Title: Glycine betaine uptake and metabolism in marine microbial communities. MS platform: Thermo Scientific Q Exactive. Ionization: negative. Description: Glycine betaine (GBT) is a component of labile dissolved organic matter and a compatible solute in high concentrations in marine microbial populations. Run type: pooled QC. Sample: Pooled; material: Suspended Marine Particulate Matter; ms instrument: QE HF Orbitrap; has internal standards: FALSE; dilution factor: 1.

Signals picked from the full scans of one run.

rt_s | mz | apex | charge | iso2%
1097 | 89.023 | 9.4e4 | - | -
1097 | 108.039 | 9.2e4 | - | -
1098 | 138.066 | 2.2e5 | - | -
1098 | 99.019 | 2.0e5 | - | -
1098 | 76.003 | 1.9e5 | - | -
1098 | 111.019 | 1.9e5 | - | -
1098 | 116.024 | 1.8e5 | - | -
1098 | 137.035 | 1.6e5 | - | -
1098 | 120.019 | 1.5e5 | - | -
1098 | 228.002 | 1.5e5 | - | -
1098 | 94.029 | 1.4e5 | - | -
1098 | 204.089 | 1.1e5 | - | -
1099 | 163.062 | 6.6e5 | - | -
1099 | 122.035 | 6.5e5 | - | -
1099 | 187.062 | 2.9e5 | - | -
1099 | 149.046 | 2.5e5 | - | -
1099 | 121.040 | 2.3e5 | - | -
1099 | 216.089 | 1.8e5 | - | -
1099 | 202.073 | 1.8e5 | - | -
1099 | 133.040 | 1.4e5 | - | -
1099 | 185.083 | 1.2e5 | - | -
1099 | 112.998 | 1.2e5 | - | -
1100 | 265.911 | 1.5e5 | - | -
1100 | 171.138 | 1.4e5 | - | -
1100 | 228.089 | 1.1e5 | - | -
1101 | 76.987 | 1.5e5 | - | -
1101 | 168.960 | 1.3e5 | - | -
1101 | 199.170 | 1.1e5 | - | -
1103 | 188.939 | 1.1e5 | - | -
1103 | 87.019 | 1.1e5 | - | -
1105 | 75.993 | 1.9e5 | - | -
1105 | 249.970 | 1.4e5 | - | -
1106 | 60.967 | 2.4e5 | - | -
1106 | 61.011 | 1.7e5 | - | -
1106 | 338.896 | 1.4e5 | - | -
1107 | 61.017 | 3.3e5 | - | -
1107 | 152.983 | 1.5e5 | - | -
1108 | 228.002 | 1.9e5 | - | -
1108 | 346.878 | 1.6e5 | - | -
1108 | 61.027 | 2.8e5 | - | -
1108 | 87.008 | 2.2e5 | - | -
1108 | 236.915 | 1.3e5 | - | -
1109 | 88.003 | 1.3e5 | - | -
1110 | 117.018 | 2.0e5 | - | -
1110 | 253.903 | 1.9e5 | - | -
1110 | 206.952 | 1.4e5 | - | -
1110 | 223.925 | 1.0e5 | - | -
1111 | 157.051 | 4.2e5 | - | -
1111 | 137.035 | 1.8e5 | - | -
1111 | 173.046 | 1.8e5 | - | -
1111 | 412.850 | 1.3e5 | - | -
1111 | 314.882 | 1.3e5 | - | -
1112 | 107.024 | 5.9e5 | - | -
1112 | 120.056 | 5.9e5 | - | -
1112 | 82.040 | 5.7e5 | - | -
1112 | 110.035 | 5.3e5 | - | -
1112 | 95.024 | 4.7e5 | - | -
1112 | 111.055 | 4.4e5 | - | -
1112 | 124.051 | 4.2e5 | - | -
1112 | 97.040 | 4.1e5 | - | -
1112 | 159.067 | 3.4e5 | - | -
1112 | 93.008 | 2.7e5 | - | -
1112 | 202.073 | 2.5e5 | - | -
1112 | 114.019 | 2.3e5 | - | -
1112 | 187.062 | 2.2e5 | - | -
1112 | 146.072 | 2.0e5 | - | -
1112 | 161.046 | 2.0e5 | - | -
1112 | 133.040 | 1.8e5 | - | -
1112 | 94.029 | 1.6e5 | - | -
1112 | 173.083 | 1.6e5 | - | -
1112 | 190.073 | 1.5e5 | - | -
1112 | 134.071 | 1.3e5 | - | -
1112 | 139.050 | 1.3e5 | - | -
1113 | 61.027 | 3.7e5 | - | -
1113 | 184.007 | 1.6e5 | - | -
1114 | 116.024 | 1.4e5 | - | -
1114 | 255.901 | 1.1e5 | - | -
1114 | 164.939 | 1.1e5 | - | -
1115 | 90.009 | 3.3e5 | - | -
1115 | 144.056 | 1.7e5 | - | -
1115 | 297.886 | 1.2e5 | - | -
1115 | 168.960 | 1.1e5 | - | -
1116 | 60.957 | 2.5e5 | - | -
1116 | 61.999 | 1.9e5 | - | -
1117 | 61.017 | 4.9e5 | - | -
1117 | 75.993 | 2.0e5 | - | -
1117 | 60.974 | 1.8e5 | - | -
1117 | 227.916 | 1.4e5 | - | -
1118 | 60.967 | 2.6e5 | - | -
1118 | 89.023 | 1.1e5 | - | -
1120 | 214.934 | 1.5e5 | - | -
1120 | 173.104 | 1.4e5 | - | -
1121 | 253.903 | 1.7e5 | - | -
1122 | 61.003 | 2.5e5 | - | -
1123 | 286.889 | 1.3e5 | - | -
1124 | 122.035 | 5.4e5 | - | -
1124 | 150.066 | 5.2e5 | - | -
1124 | 111.019 | 2.1e5 | - | -
1124 | 198.078 | 1.9e5 | - | -
1124 | 114.019 | 1.9e5 | - | -
